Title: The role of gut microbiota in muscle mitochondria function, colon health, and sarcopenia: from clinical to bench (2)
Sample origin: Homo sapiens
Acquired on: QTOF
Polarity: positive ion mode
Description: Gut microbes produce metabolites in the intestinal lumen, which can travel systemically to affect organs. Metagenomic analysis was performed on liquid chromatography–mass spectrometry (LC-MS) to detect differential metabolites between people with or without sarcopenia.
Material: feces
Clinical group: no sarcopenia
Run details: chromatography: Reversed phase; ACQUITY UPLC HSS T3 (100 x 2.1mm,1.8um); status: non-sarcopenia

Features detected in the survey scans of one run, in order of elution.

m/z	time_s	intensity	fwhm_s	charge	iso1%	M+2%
374.9	732	6.9e2	9	-	-	-
381.3	735	4.5e2	11	-	-	-
456.9	735	3.0e2	9	-	-	-
503.0	736	3.3e2	3	-	-	-
216.9	737	2.9e2	4	-	-	-
279.0	737	4.2e2	11	-	-	-
345.0	738	6.0e2	10	-	-	-
105.0	738	1.2e3	11	-	-	-
272.9	740	3.4e2	4	-	-	-
186.1	742	2.7e2	5	-	-	-
116.0	744	5.3e2	3	-	-	-
74.9	744	4.7e2	3	-	-	-
227.1	744	1.3e3	18	-	-	-
80.9	744	4.9e2	4	-	-	-
133.9	744	3.4e2	3	-	-	-
87.0	745	8.3e2	15	-	-	-
163.1	747	1.2e3	19	-	-	-
160.0	747	3.8e2	10	-	-	-
205.1	747	4.2e2	11	-	-	-
89.1	748	4.2e2	20	-	-	-
159.0	749	6.1e2	8	-	-	-
105.0	749	5.9e2	14	-	-	-
107.1	749	5.0e2	21	-	-	-
263.0	749	4.1e2	2	-	-	-
130.2	749	2.9e2	4	-	-	-
181.0	750	1.5e3	13	-	-	-
339.0	750	4.4e2	6	-	-	-
100.1	754	3.7e2	15	-	-	-
108.0	755	4.7e2	16	-	-	-
157.0	756	1.6e3	14	-	-	-
74.9	756	4.0e2	7	-	-	-
83.0	756	3.6e2	6	-	-	-
160.0	756	3.9e2	13	-	-	-
143.0	758	1.3e3	18	-	-	-
124.0	759	8.2e2	16	-	-	-
94.0	760	4.3e2	57	-	-	-
100.1	763	3.4e2	3	-	-	-
195.0	769	4.5e2	21	-	-	-
136.9	772	1.1e3	30	-	-	-
90.9	772	2.7e2	2	-	-	-
177.9	772	1.5e3	33	-	-	-
116.4	773	5.3e2	39	-	-	-
87.9	774	6.5e2	23	-	-	-
159.0	774	4.1e2	7	-	-	-
97.0	774	2.6e2	4	-	-	-
81.9	776	2.6e2	5	-	-	-
78.0	777	3.5e2	6	-	-	-
114.0	777	1.0e3	31	-	-	-
108.5	778	2.7e2	7	-	-	-
159.0	779	1.0e3	6	-	-	-
145.0	779	8.3e2	32	-	-	-
141.0	779	2.5e2	3	-	-	-
131.0	780	2.6e2	7	-	-	-
78.0	781	3.7e2	4	-	-	-
105.0	782	3.8e2	3	-	-	-
218.9	783	4.1e2	53	-	-	-
234.9	783	3.1e2	7	-	-	-
143.0	783	1.3e3	22	-	-	-
74.9	784	3.4e2	6	-	-	-
141.0	784	3.1e2	6	-	-	-
101.0	784	2.8e2	5	-	-	-
143.0	786	1.3e3	2	-	-	-
100.0	786	5.7e2	10	-	-	-
90.9	786	2.9e2	13	-	-	-
126.0	787	2.3e2	3	-	-	-
105.0	787	5.5e2	6	-	-	-
143.0	788	1.1e3	2	-	-	-
71.9	789	3.5e2	9	-	-	-
195.0	789	3.2e2	4	-	-	-
61.5	791	2.8e2	7	-	-	-
147.0	792	4.9e2	60	-	-	-
81.9	792	3.1e2	7	-	-	-
105.0	793	4.2e2	5	-	-	-
213.0	793	3.0e2	3	-	-	-
126.0	794	4.3e2	13	-	-	-
234.9	795	3.5e2	18	-	-	-
100.0	796	8.3e2	10	-	-	-
114.0	798	9.9e2	6	-	-	-
100.1	798	2.8e2	7	-	-	-
296.0	801	2.4e2	5	-	-	-
81.0	801	2.8e2	6	-	-	-
114.0	802	8.8e2	4	-	-	-
131.0	803	3.5e2	7	-	-	-
71.9	803	3.8e2	3	-	-	-
105.0	804	7.2e2	12	-	-	-
94.0	804	3.9e2	39	-	-	-
132.0	804	3.0e2	24	-	-	-
86.0	804	2.9e2	10	-	-	-
72.0	805	6.1e2	4	-	-	-
61.5	805	3.8e2	15	-	-	-
100.1	805	3.1e2	5	-	-	-
87.9	806	3.6e2	20	-	-	-
191.0	807	6.0e2	14	-	-	-
127.0	808	4.1e2	13	-	-	-
55.9	808	2.8e2	2	-	-	-
81.1	808	2.4e2	3	-	-	-
91.0	809	3.0e2	2	-	-	-
71.9	810	4.3e2	4	-	-	-
138.0	810	2.6e2	3	-	-	-
160.9	810	2.5e2	5	-	-	-
69.0	810	2.5e2	4	-	-	-
114.0	812	1.1e3	9	-	-	-
234.9	813	3.3e2	4	-	-	-
83.0	814	1.2e3	31	-	-	-
105.0	814	5.8e2	3	-	-	-
217.0	814	3.0e2	3	-	-	-
107.1	814	2.4e2	3	-	-	-
130.0	815	3.0e2	3	-	-	-
72.0	815	5.0e2	6	-	-	-
101.0	816	4.5e2	46	-	-	-
101.0	816	3.5e2	29	-	-	-
91.0	817	3.1e2	6	-	-	-
114.0	817	1.1e3	7	-	-	-
81.0	818	3.5e2	16	-	-	-
127.0	818	3.3e2	5	-	-	-
234.9	819	2.8e2	3	-	-	-
217.0	820	3.1e2	3	-	-	-
81.9	820	2.8e2	6	-	-	-
55.9	820	2.7e2	9	-	-	-
91.0	821	3.2e2	5	-	-	-
101.0	822	3.2e2	15	-	-	-
184.0	824	2.8e2	5	-	-	-
144.0	825	2.7e2	6	-	-	-
161.0	825	2.5e2	4	-	-	-
241.0	825	3.2e2	5	-	-	-
132.0	826	3.3e2	4	-	-	-
91.0	827	2.8e2	2	-	-	-
72.0	827	6.4e2	12	-	-	-
127.0	827	4.0e2	11	-	-	-
100.0	828	1.2e3	27	-	-	-
71.9	829	6.6e2	3	-	-	-
131.0	829	3.2e2	22	-	-	-
114.0	829	9.0e2	7	-	-	-
61.5	831	2.8e2	7	-	-	-
72.0	831	5.8e2	6	-	-	-
91.0	831	3.3e2	4	-	-	-
339.0	833	3.6e2	17	-	-	-
81.0	834	3.2e2	4	-	-	-
194.0	834	2.9e2	4	-	-	-
114.0	837	9.6e2	3	-	-	-
